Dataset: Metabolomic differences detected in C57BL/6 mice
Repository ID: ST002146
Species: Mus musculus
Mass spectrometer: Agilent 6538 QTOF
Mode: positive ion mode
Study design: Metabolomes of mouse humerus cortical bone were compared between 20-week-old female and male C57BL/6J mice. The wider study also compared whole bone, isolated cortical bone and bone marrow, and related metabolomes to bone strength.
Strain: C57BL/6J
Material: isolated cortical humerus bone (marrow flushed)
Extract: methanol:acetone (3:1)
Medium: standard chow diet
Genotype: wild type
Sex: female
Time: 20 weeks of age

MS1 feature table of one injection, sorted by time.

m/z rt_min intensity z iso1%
184.089 3.82 5.7e3 - -
1165.695 3.82 4.6e3 1 69
238.836 3.82 3.3e3 - -
442.800 3.82 2.7e3 - -
240.834 3.82 2.7e3 - -
754.647 3.82 2.0e3 - -
628.694 3.82 1.8e3 - -
422.739 3.82 1.6e3 - -
686.652 3.82 1.6e3 - -
982.530 3.82 1.5e3 - -
618.671 3.82 1.5e3 - -
518.730 3.82 1.5e3 - -
748.697 3.82 1.5e3 - -
1128.520 3.82 1.4e3 - -
966.552 3.82 1.4e3 - -
1006.538 3.82 1.3e3 - -
1008.537 3.82 1.3e3 - -
1092.492 3.82 1.3e3 - -
1060.539 3.82 1.3e3 - -
678.711 3.82 1.3e3 - -
990.568 3.82 1.2e3 - -
1108.465 3.82 1.1e3 - -
604.318 3.84 7.0e3 2 65
200.064 3.84 6.0e3 - -
264.844 3.84 3.8e3 - -
424.737 3.84 2.2e3 - -
391.188 3.84 2.1e3 - -
284.044 3.84 2.1e3 - -
1169.669 3.84 2.0e3 - -
358.834 3.84 1.8e3 - -
696.686 3.84 1.8e3 - -
542.740 3.84 1.7e3 - -
652.708 3.84 1.6e3 - -
762.674 3.84 1.6e3 - -
474.752 3.84 1.5e3 - -
880.586 3.84 1.5e3 - -
736.670 3.84 1.3e3 - -
376.808 3.84 1.3e3 - -
1032.537 3.84 1.2e3 - -
1044.564 3.84 1.2e3 - -
234.891 3.87 7.2e3 - -
318.164 3.87 5.3e3 - -
672.419 3.87 3.3e3 1 53
318.660 3.87 2.2e3 - -
848.632 3.87 2.2e3 - -
638.727 3.87 2.2e3 - -
671.292 3.87 2.1e3 - -
591.866 3.87 2.1e3 - -
680.406 3.87 2.0e3 - -
486.778 3.87 1.8e3 - -
900.646 3.87 1.8e3 - -
636.733 3.87 1.7e3 - -
730.726 3.87 1.5e3 - -
838.603 3.87 1.5e3 - -
500.757 3.87 1.5e3 - -
722.691 3.87 1.5e3 - -
822.626 3.87 1.5e3 - -
775.366 3.87 1.5e3 - -
950.575 3.87 1.4e3 - -
528.758 3.87 1.3e3 - -
681.323 3.89 5.9e3 1 29
636.409 3.89 5.8e3 1 38
697.292 3.89 3.9e3 - -
428.825 3.89 2.4e3 - -
444.793 3.89 2.3e3 - -
562.797 3.89 2.1e3 - -
774.708 3.89 1.9e3 - -
384.837 3.89 1.8e3 - -
974.584 3.89 1.8e3 - -
834.662 3.89 1.8e3 - -
560.711 3.89 1.7e3 - -
846.634 3.89 1.6e3 - -
906.585 3.89 1.6e3 - -
644.674 3.89 1.6e3 - -
510.784 3.89 1.5e3 - -
1026.590 3.89 1.5e3 - -
890.613 3.89 1.5e3 - -
858.661 3.89 1.5e3 - -
478.838 3.89 1.5e3 - -
864.617 3.89 1.5e3 - -
926.653 3.89 1.4e3 - -
984.610 3.89 1.4e3 - -
960.603 3.89 1.3e3 - -
1100.514 3.89 1.3e3 - -
426.825 3.91 4.0e3 - -
116.887 3.91 3.8e3 - -
368.864 3.91 3.0e3 - -
639.378 3.91 3.0e3 2 56
942.628 3.91 2.4e3 - -
410.854 3.91 2.4e3 - -
254.810 3.91 2.4e3 - -
494.814 3.91 2.2e3 - -
570.745 3.91 2.1e3 - -
578.774 3.91 2.0e3 - -
932.595 3.91 2.0e3 - -
764.673 3.91 2.0e3 - -
512.782 3.91 1.9e3 - -
690.741 3.91 1.9e3 - -
432.766 3.91 1.8e3 - -
746.700 3.91 1.7e3 - -
